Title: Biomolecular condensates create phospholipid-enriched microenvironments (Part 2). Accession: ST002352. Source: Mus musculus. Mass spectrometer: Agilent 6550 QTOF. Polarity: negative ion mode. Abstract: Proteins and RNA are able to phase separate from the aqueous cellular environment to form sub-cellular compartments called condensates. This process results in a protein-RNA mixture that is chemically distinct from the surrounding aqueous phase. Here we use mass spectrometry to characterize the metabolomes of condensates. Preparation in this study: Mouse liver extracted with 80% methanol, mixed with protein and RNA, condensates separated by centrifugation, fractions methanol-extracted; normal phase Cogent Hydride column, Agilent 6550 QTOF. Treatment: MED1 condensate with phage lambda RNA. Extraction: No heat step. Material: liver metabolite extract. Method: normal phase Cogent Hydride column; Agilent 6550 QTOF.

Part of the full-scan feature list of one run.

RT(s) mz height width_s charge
567 176.935 1.9e5 34 -
568 173.997 1.1e5 16 2
568 695.013 1.0e5 11 1
569 172.999 2.5e5 17 2
569 639.093 1.4e5 12 1
569 350.998 1.1e5 15 -
570 347.004 1.8e6 16 1
570 194.906 2.1e5 91 -
572 384.960 6.6e4 18 -
575 59.014 1.9e6 153 -
575 172.958 2.6e5 58 -
575 558.924 7.5e4 13 1
575 154.950 4.7e4 63 -
576 315.042 7.7e5 28 1
576 186.974 4.8e4 75 -
577 335.048 5.0e5 28 1
577 343.996 3.7e5 25 1
577 310.902 2.9e5 34 -
577 311.902 6.2e4 16 -
578 232.925 8.2e5 54 -
578 292.892 4.1e5 35 -
578 340.001 3.2e5 22 1
578 118.051 1.8e5 7 -
578 246.941 1.6e5 53 -
578 292.946 1.6e5 53 1
578 233.925 1.3e5 54 -
578 292.022 1.2e5 4 -
578 234.923 1.2e5 55 -
578 370.869 9.1e4 11 1
578 293.892 8.8e4 17 -
578 336.899 8.4e4 11 1
578 294.890 7.4e4 16 -
578 243.088 5.7e4 7 -
578 312.900 5.5e4 17 -
579 155.002 2.6e5 137 1
579 453.999 4.5e4 19 1
582 403.067 3.7e5 6 -
582 351.999 6.4e4 21 -
583 289.116 3.0e5 9 1
583 654.087 9.1e4 16 1
584 405.025 2.3e5 14 -
584 383.077 1.6e5 12 1
585 305.101 1.7e7 14 -
585 611.205 6.6e4 7 -
585 365.065 4.5e4 12 -
587 404.045 1.0e5 12 -
588 306.079 9.2e6 8 1
588 613.160 1.7e5 8 1
588 272.089 1.1e5 9 -
588 152.535 5.2e4 9 -
589 320.108 9.3e4 10 -
589 406.009 9.2e4 7 1
592 261.074 2.1e6 11 -
593 191.021 2.6e6 8 1
593 111.009 1.1e5 8 -
593 294.994 4.8e4 8 -
594 203.068 6.9e4 9 -
594 252.915 5.1e4 13 -
596 146.046 9.3e5 7 1
597 128.035 5.2e4 8 -
598 389.052 4.1e5 8 -
598 329.039 4.7e4 10 -
598 391.010 2.4e5 9 1
598 351.051 2.3e5 10 1
598 369.061 1.6e5 10 1
598 333.039 7.8e4 10 -
598 289.068 5.4e4 7 -
598 294.092 4.6e4 10 -
598 357.089 4.5e4 8 -
600 145.039 1.7e5 9 -
603 388.067 3.2e5 13 -
604 390.026 3.6e5 11 -
604 368.077 1.5e5 12 -
604 619.162 5.7e4 8 -
605 290.102 2.1e7 12 -
605 581.206 3.5e5 8 1
605 246.110 1.3e5 11 -
606 350.066 6.7e4 12 -
608 338.066 4.9e4 8 -
609 88.040 3.8e5 8 -
609 634.127 5.4e4 5 -
610 215.068 5.1e5 7 1
611 343.021 1.5e5 7 -
611 635.112 1.2e5 9 -
612 344.005 5.0e5 7 1
612 171.500 5.5e4 4 -
614 307.079 3.1e5 6 1
614 333.040 8.8e4 13 -
614 176.942 6.1e4 5 -
615 351.050 2.6e5 12 1
615 369.061 1.9e5 12 1
615 636.098 1.6e5 8 1
615 391.052 9.7e4 7 -
615 433.012 5.0e4 5 -
616 391.010 3.7e5 10 1
616 389.051 3.3e5 9 -
617 639.093 4.5e4 6 -
618 621.130 5.4e4 9 -
625 145.061 7.8e4 9 -
626 605.145 6.8e5 6 1
626 313.054 3.9e5 6 1
627 291.087 2.5e7 755 -
629 289.293 1.1e5 18 -
634 954.192 1.7e5 9 1
634 323.029 8.2e4 10 -
635 615.119 1.5e5 11 1
635 662.101 7.4e4 8 -
635 540.053 5.3e4 7 -
638 391.009 3.1e5 13 1
638 305.099 1.7e5 14 -
638 369.061 1.5e5 13 -
638 262.069 6.3e4 11 -
638 232.925 5.3e4 7 -
639 351.050 2.2e5 14 1
639 115.921 8.6e4 13 -
639 315.043 7.8e4 12 -
639 172.958 6.1e4 12 -
640 130.944 5.0e4 10 -
663 292.088 8.7e6 74 1
663 145.039 3.0e5 14 -
663 247.094 2.9e5 74 1
663 273.073 2.2e5 72 -
663 123.044 7.0e4 12 -
663 203.104 4.5e4 37 -
666 913.212 2.9e5 6 1
666 621.122 2.3e5 8 1
666 164.012 6.2e4 9 -
667 329.031 1.3e5 15 -
667 855.206 6.1e4 5 -
668 238.892 5.1e4 11 -
669 215.068 3.8e5 7 1
669 233.079 3.4e5 7 -
671 463.098 4.8e5 8 1
671 171.007 1.4e5 8 -
671 333.040 8.7e4 29 -
672 487.043 1.3e5 8 -
676 638.147 3.9e5 9 1
676 346.056 2.5e5 9 -
683 115.921 7.4e4 32 -
683 389.052 5.2e4 24 -
684 391.009 2.1e5 27 1
684 351.050 1.7e5 25 1
684 369.061 1.2e5 24 -
684 315.042 8.8e4 26 -
686 551.113 1.3e5 10 -
687 259.023 6.2e4 13 -
689 130.944 4.5e4 30 -
690 262.069 4.5e4 25 -
692 202.946 8.8e4 14 -
693 611.145 3.1e5 9 1
693 305.070 1.1e5 10 2
695 232.925 7.8e4 24 -
696 248.974 4.6e5 272 -
698 234.921 1.0e5 24 -
698 156.998 7.5e4 50 -
698 214.049 6.1e4 8 -
699 96.976 9.9e4 54 -
700 98.972 4.0e5 37 -
700 605.156 2.0e5 14 1
700 313.065 1.3e5 9 -
700 191.020 9.9e4 28 -
700 238.893 9.5e4 7 -
700 61.988 5.7e4 17 -
701 100.968 1.8e5 23 -
701 236.917 7.1e4 16 -
701 188.973 5.3e4 31 -
702 180.941 6.2e5 29 -
702 178.946 2.2e5 30 -
702 176.950 1.8e5 26 -
702 174.954 1.4e5 28 -
702 238.912 1.1e5 40 -
702 190.966 6.4e4 24 -
702 182.938 5.6e4 27 -
703 181.941 6.4e4 29 -
706 264.906 1.0e5 11 -
707 262.910 1.4e5 17 -
707 324.873 5.5e4 14 -
708 382.843 7.3e4 14 1
709 322.877 1.1e5 19 -
709 242.904 9.6e4 24 -
709 300.875 4.9e4 19 -
709 260.914 4.8e4 23 -
710 320.881 2.1e5 19 -
710 318.885 9.7e4 21 1
710 564.795 5.0e4 18 1
710 380.848 4.6e4 19 -
711 123.969 1.1e5 42 -
711 321.881 4.5e4 18 -
712 122.970 2.3e6 40 -
712 240.908 1.8e5 29 -
717 124.967 7.3e4 43 -
719 482.826 5.2e4 27 1
721 284.915 1.3e5 33 -
721 286.911 5.7e4 32 -
724 282.919 4.6e4 34 -
726 342.886 5.2e4 34 -
735 144.976 5.5e4 70 -
745 204.943 9.1e4 63 -
745 415.063 5.0e4 79 -
752 175.073 1.7e5 9 -
